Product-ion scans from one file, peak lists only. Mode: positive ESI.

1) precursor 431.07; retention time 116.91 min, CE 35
strong (>30%): 321.03 343.26 358.53 359.70 360.69
medium (5-30%): 202.02 208.91 308.89 310.28 313.87 318.95 341.34 342.01 353.96 370.23 373.95 386.77 388.12 401.16 403.03 405.71 407.67 412.45 413.20 413.88 416.28 419.28 431.12
weak (<5%): 228.20 230.00 261.10 293.14 340.24 345.16 392.40 411.15

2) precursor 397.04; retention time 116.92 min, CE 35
strong (>30%): 118.75
medium (5-30%): 263.11 278.40 321.93 329.66 331.73 336.37 339.03 339.99 341.19 353.91 355.07 378.38 379.25 384.74
weak (<5%): 171.09 198.99 217.18 246.52 269.14 277.40 285.48 304.47 306.19 310.10 320.40 322.85 323.59 332.82 352.35 356.07 370.58 376.01 380.94 390.49 397.12

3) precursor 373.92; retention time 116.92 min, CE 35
strong (>30%): 332.11 350.26 355.28
medium (5-30%): 187.13 192.55 263.15 263.82 268.39 270.13 281.10 285.64 289.23 292.10 297.12 299.02 302.36 303.22 304.15 309.17 313.23 314.34 315.38 316.22 317.15 319.24 328.95 329.84 331.09 332.92 334.27 349.53 355.99 357.02 363.98 370.20 374.25

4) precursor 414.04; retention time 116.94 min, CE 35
strong (>30%): 279.21 301.14 340.21 353.15 357.85 358.92 370.55 375.80 393.59 395.01 396.19
medium (5-30%): 132.92 241.15 273.18 279.94 286.40 293.19 311.07 321.50 323.79 341.12 342.12 343.41 355.36 359.96 369.27 371.48 372.87 385.97 387.05 387.73 388.77 397.02 403.97 411.81 414.07

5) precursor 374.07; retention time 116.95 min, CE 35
strong (>30%): 299.13 332.23 349.98 355.35 356.11 358.23 363.67 373.86
medium (5-30%): 181.64 217.99 230.35 254.29 268.34 285.57 289.32 297.32 303.61 306.80 307.67 310.02 311.84 314.17 315.93 317.21 319.96 329.28 330.09 331.00 336.03 345.69 348.78 350.91 354.72 365.15 367.51 371.11

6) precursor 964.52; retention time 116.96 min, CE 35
strong (>30%): 842.74 871.39 878.80 890.55 949.31
medium (5-30%): 305.35 354.42 400.24 462.40 592.70 631.38 696.70 716.11 742.99 749.23 754.73 767.57 770.71 853.73 862.87 872.56 887.66 899.34 900.10 944.99 946.26 948.21

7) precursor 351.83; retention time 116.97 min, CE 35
strong (>30%): 248.07 266.03 274.25 275.07 282.18 292.22 310.18 333.33 334.02
medium (5-30%): 164.33 179.09 193.04 223.90 245.31 276.04 277.09 278.16 279.17 281.12 284.55 287.71 289.65 291.31 293.99 295.13 295.96 307.03 307.97 326.88 327.86 328.70 332.27 337.11 343.39 348.58 351.91

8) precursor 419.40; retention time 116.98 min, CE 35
strong (>30%): 271.29 292.85 345.15 347.29 377.82 396.05 400.91
medium (5-30%): 148.84 190.94 204.04 227.08 256.04 266.65 287.16 288.28 289.03 305.10 329.04 331.17 343.07 346.43 348.12 351.37 352.36 353.39 358.92 374.88 378.91 384.91 390.58 391.76 401.59 403.87 407.18 409.35 419.61

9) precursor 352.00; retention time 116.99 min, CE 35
strong (>30%): 265.78 274.11 282.24 333.29 334.15
medium (5-30%): 199.16 212.14 223.42 225.13 235.88 245.17 257.61 276.15 277.23 278.11 279.86 287.22 289.93 291.92 293.37 295.17 307.04 308.13 309.07 310.31 311.13 324.00 325.83 326.86 328.29 328.94 335.17 336.33 337.24 340.40 352.06

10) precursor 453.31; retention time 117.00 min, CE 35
strong (>30%): 397.33 409.03 435.24
medium (5-30%): 197.11 239.15 256.96 262.88 277.20 303.25 313.13 316.00 317.26 319.14 327.09 334.86 336.57 346.01 359.35 365.07 365.73 367.28 372.24 380.96 383.00 385.81 387.47 409.85 411.94 425.05 426.54 428.83 429.88 433.50 436.40 442.53 443.66

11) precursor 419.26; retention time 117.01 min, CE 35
strong (>30%): 271.05 293.33 348.75 374.99 378.11 390.92 395.97 400.40 401.33 409.82
medium (5-30%): 263.13 274.83 285.98 287.16 290.98 301.49 314.70 329.04 332.99 340.90 342.93 345.08 347.08 351.65 352.26 353.23 358.33 359.30 360.92 363.08 369.07 374.37 375.95 377.04 402.03 408.83

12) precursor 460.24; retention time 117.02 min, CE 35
strong (>30%): 321.42 345.46 347.32 378.10 378.81 392.88 393.88 403.83 415.27 416.18 441.58 442.30 450.12 451.17
medium (5-30%): 219.67 296.31 302.34 305.89 318.13 323.45 326.52 331.77 339.23 366.08 379.45 398.05 399.28 404.85 412.82 417.36 420.68 431.67 433.70 437.19 443.42 452.43

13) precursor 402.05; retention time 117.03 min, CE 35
strong (>30%): 219.00 265.09 266.30 270.25 308.94 310.18 334.27 337.28 341.36 342.15 343.41 345.15 346.49 363.72 374.10 383.33 384.07 386.11 395.23 402.00
medium (5-30%): 228.91 254.18 285.02 289.11 315.24 330.25 335.18 339.12 340.16 358.96 377.88 381.84 385.25 387.20 391.29 397.27

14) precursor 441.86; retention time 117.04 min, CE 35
strong (>30%): 307.75 374.61 385.81 403.69 421.59 424.04
medium (5-30%): 249.09 288.01 291.04 295.02 313.67 314.31 315.29 332.11 352.94 354.25 367.61 368.22 368.89 370.27 372.00 383.21 386.74 392.09 397.20 397.87 399.04 404.61 413.01 416.43 422.24 423.22 426.96 435.42 439.18 441.96

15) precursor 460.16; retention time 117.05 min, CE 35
strong (>30%): 333.05 378.05 388.87 392.42 415.41 441.60 442.36 447.83 451.41
medium (5-30%): 147.83 175.10 205.93 238.97 277.12 309.20 321.63 323.87 326.81 331.93 335.90 338.02 340.56 345.35 354.93 371.72 376.93 378.97 380.35 382.06 383.96 388.11 397.99 404.05 433.42 436.96 446.59

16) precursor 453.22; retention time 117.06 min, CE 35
strong (>30%): 319.14 381.30 397.27 411.16 429.96 435.37 453.14
medium (5-30%): 195.08 247.16 272.19 305.18 316.64 321.01 337.34 359.09 360.31 361.73 379.18 380.00 384.51 385.89 386.76 390.02 391.16 395.06 398.05 408.08 409.15 425.68 427.60 434.39 436.44 437.14 443.81 446.91 448.16

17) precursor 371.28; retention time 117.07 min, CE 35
strong (>30%): 146.88 240.72 283.89 315.09 343.04 353.08 354.30 355.01 356.70 365.71
medium (5-30%): 110.84 128.72 173.15 220.20 244.18 255.13 257.95 279.15 284.99 296.80 301.05 301.88 304.86 308.04 310.96 313.39 314.31 315.87 322.82 326.17 328.03 329.27 355.89 359.16 359.80 360.43

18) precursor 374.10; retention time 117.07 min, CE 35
strong (>30%): 302.12 330.10 355.31 356.16
medium (5-30%): 181.06 187.04 215.95 227.05 241.34 242.27 243.96 247.05 263.00 268.39 286.03 291.78 299.97 307.76 311.25 312.24 313.77 315.08 317.32 318.02 319.70 332.11 333.32 333.94 336.05 346.41 350.17 350.95 359.09 364.93 369.08 373.94

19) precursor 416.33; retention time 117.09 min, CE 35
strong (>30%): 118.88 294.98
medium (5-30%): 119.83 126.91 132.89 150.91 247.03 276.98 279.13 296.08
weak (<5%): 133.95 144.94 247.97 251.14 259.01 260.08 277.99 280.08 345.76 397.54

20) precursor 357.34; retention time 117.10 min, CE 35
strong (>30%): 286.91
medium (5-30%): 172.95 231.08 244.36 266.99 269.13 270.06 271.00 278.14 284.85 285.96 287.94 289.94 291.39 293.22 297.29 298.62 299.45 312.90 314.08 321.11 329.05 331.79 334.04 334.75 339.09 341.11 342.79 345.48 351.83 352.54 355.22
weak (<5%): 204.90 268.04 283.20 301.89

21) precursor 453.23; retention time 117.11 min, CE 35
strong (>30%): 303.24 306.99 319.23 329.07 363.75 381.26 389.05 395.29 396.53 397.23 410.04 411.81 434.46 435.30 442.78 443.69 452.89
medium (5-30%): 209.04 284.08 293.21 323.19 342.91 362.69 377.67 379.12 390.14 409.07 420.67 426.75 427.82 431.75 433.21 436.42 438.45 440.79 444.67

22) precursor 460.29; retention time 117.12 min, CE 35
strong (>30%): 345.57 353.68 378.00 392.02 392.90 394.86 402.26 415.26 416.06 417.24 433.07 442.30 443.59 451.26 459.95
medium (5-30%): 232.73 233.78 235.31 273.50 291.28 295.16 295.97 303.08 340.06 351.85 365.56 369.76 374.24 386.49 388.00 389.94 396.08 441.62 444.73 453.58 454.52

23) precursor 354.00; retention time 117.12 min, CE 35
strong (>30%): 282.26 283.41 309.72 311.08 313.02 326.24 335.35 336.24
medium (5-30%): 109.08 183.10 206.90 233.65 236.07 240.79 244.05 267.21 267.96 269.19 275.17 275.84 279.24 280.15 285.99 289.73 295.53 296.56 297.32 298.21 327.59 329.96 330.62 342.75 345.01 346.74 349.10 353.74

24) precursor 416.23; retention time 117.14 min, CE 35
strong (>30%): 118.93 295.09
medium (5-30%): 119.92 126.82 132.93 151.04 246.95 277.07 296.10
weak (<5%): 133.94 251.07 259.07 278.08 279.15 397.42

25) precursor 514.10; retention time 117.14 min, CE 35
strong (>30%): 205.89 274.02 333.87 380.00
medium (5-30%): 187.77 199.85 247.99 256.27 259.97 261.17 262.12 278.06 286.07 289.88 297.32 304.04 316.06 321.92 324.15 332.08 351.51 369.87 382.10 386.75 437.80 453.21 454.16 468.23
weak (<5%): 245.86 258.05 331.41 344.28 348.00 400.04 419.34 495.70

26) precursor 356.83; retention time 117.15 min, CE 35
strong (>30%): 268.16 284.97 285.92 286.88
medium (5-30%): 228.97 267.08 269.03 270.02 277.07 282.23 283.12 288.99 293.13 295.19 296.19 297.12 298.33 300.29 301.22 302.37 312.00 313.29 315.09 328.22 329.23 338.35 339.13 340.16 347.34 351.71 352.87 354.09 356.82
weak (<5%): 183.98 271.00 290.16

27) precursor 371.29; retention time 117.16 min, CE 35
strong (>30%): 146.95 187.01 244.90 301.59 308.84 313.07 314.88 329.73 343.52 347.64 352.59 354.29 355.18 365.81 368.12
medium (5-30%): 171.13 183.42 199.16 235.15 255.45 263.06 284.00 286.03 295.39 297.17 303.54 304.93 311.21 313.76 328.17 332.08 346.93 348.66 350.93 353.32 360.89

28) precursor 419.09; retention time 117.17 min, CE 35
strong (>30%): 120.10 271.06 302.70 314.95 362.16 376.94 400.21 401.38 409.66
medium (5-30%): 119.04 245.12 253.76 262.13 279.80 282.14 287.36 291.32 300.04 328.45 329.80 338.44 343.72 344.59 346.90 347.99 351.15 352.19 353.90 355.00 358.30 378.02 391.01 392.16 395.63 411.08 412.74

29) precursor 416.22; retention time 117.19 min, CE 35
strong (>30%): 118.84 295.10
medium (5-30%): 126.85 132.93 246.95 277.00 279.07
weak (<5%): 144.97 151.06 251.25 259.04 397.27

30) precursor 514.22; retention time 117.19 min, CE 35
strong (>30%): 274.12 334.14 379.96
medium (5-30%): 199.96 205.96 248.02 259.94 262.01 277.89 285.97 290.00 303.96 316.00 348.01 381.99 453.21
weak (<5%): 188.01 223.81 245.98 257.91 260.91 291.72 297.21 307.67 321.82 324.09 332.18 333.53 350.08 369.97 386.77 399.98 438.07 454.33 468.14 496.17

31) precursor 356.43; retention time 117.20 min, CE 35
strong (>30%): 285.10 285.93
medium (5-30%): 206.24 226.12 246.98 267.03 268.02 269.05 269.99 272.38 282.02 283.10 284.33 286.98 288.95 298.81 299.67 300.52 311.00 311.91 313.04 314.98 315.93 319.13 328.02 330.00 330.88 332.89 333.77 338.08 340.14 344.73 345.62 346.77 347.65
weak (<5%): 308.21

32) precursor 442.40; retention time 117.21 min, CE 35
strong (>30%): 248.96 308.13 374.79 375.70 385.90 403.52
medium (5-30%): 268.17 307.36 317.53 352.17 353.95 367.01 368.06 368.72 378.63 383.97 386.87 396.62 397.52 398.58 399.25 400.07 401.15 404.50 408.49 414.31 416.24 417.15 419.26 421.77 423.97 425.52 427.23 432.96 433.65 438.48

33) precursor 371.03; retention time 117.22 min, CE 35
strong (>30%): 259.18 288.16 298.88 300.89 303.56 311.47 327.99 344.98 347.77 351.91 353.16 355.18 355.89 362.17 365.04
medium (5-30%): 176.94 199.64 216.15 225.15 242.18 243.26 257.92 296.31 304.42 306.31 307.78 312.77 313.39 316.16 327.11 329.11 329.95 343.05 345.93 357.84 358.75

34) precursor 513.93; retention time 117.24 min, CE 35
strong (>30%): 205.88 248.05 274.03 303.97 334.14 380.12 453.20 468.10
medium (5-30%): 187.93 200.00 243.98 260.08 260.92 262.09 276.10 286.03 289.03 290.11 297.25 321.85 324.13 332.12 332.92 344.23 351.30 365.12 378.09 379.11 382.04 387.03 399.70 419.47 437.28 454.15 495.17 496.29

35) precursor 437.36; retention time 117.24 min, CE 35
strong (>30%): 303.06
medium (5-30%): 304.18 377.18
weak (<5%): 259.09 419.06

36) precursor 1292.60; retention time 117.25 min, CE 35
strong (>30%): 628.48 899.44 1038.42 1045.06 1107.13 1203.37
medium (5-30%): 461.45 524.92 526.93 719.72 766.52 791.90 852.42 956.85 1120.57 1146.31 1157.59 1231.23
weak (<5%): 1275.50

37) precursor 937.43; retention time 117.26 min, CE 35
strong (>30%): 919.45
medium (5-30%): 524.92 704.06 781.20 920.37 922.17 923.55 928.40
weak (<5%): 496.60 590.47 663.54 732.49 770.31 791.96 807.86 821.04 861.10 869.52 870.62 925.95

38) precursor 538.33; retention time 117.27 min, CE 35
strong (>30%): 300.83 520.91
medium (5-30%): 281.04 282.14 283.04 298.73 299.91 417.08 520.19
weak (<5%): 360.78 416.45 519.58

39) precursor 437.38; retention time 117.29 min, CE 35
strong (>30%): 303.12
medium (5-30%): 304.13
weak (<5%): 231.01 377.29

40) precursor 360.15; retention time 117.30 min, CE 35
strong (>30%): 234.10 285.98 287.92 291.31 315.78 332.04 332.82 336.86 342.03 342.82 348.37 351.05
medium (5-30%): 178.98 193.03 243.93 244.78 268.20 271.99 284.21 289.74 296.73 305.96 310.32 313.62 315.15 317.16 319.97 320.85 321.91 339.13 341.27 345.79 350.03 351.80 354.72 358.06
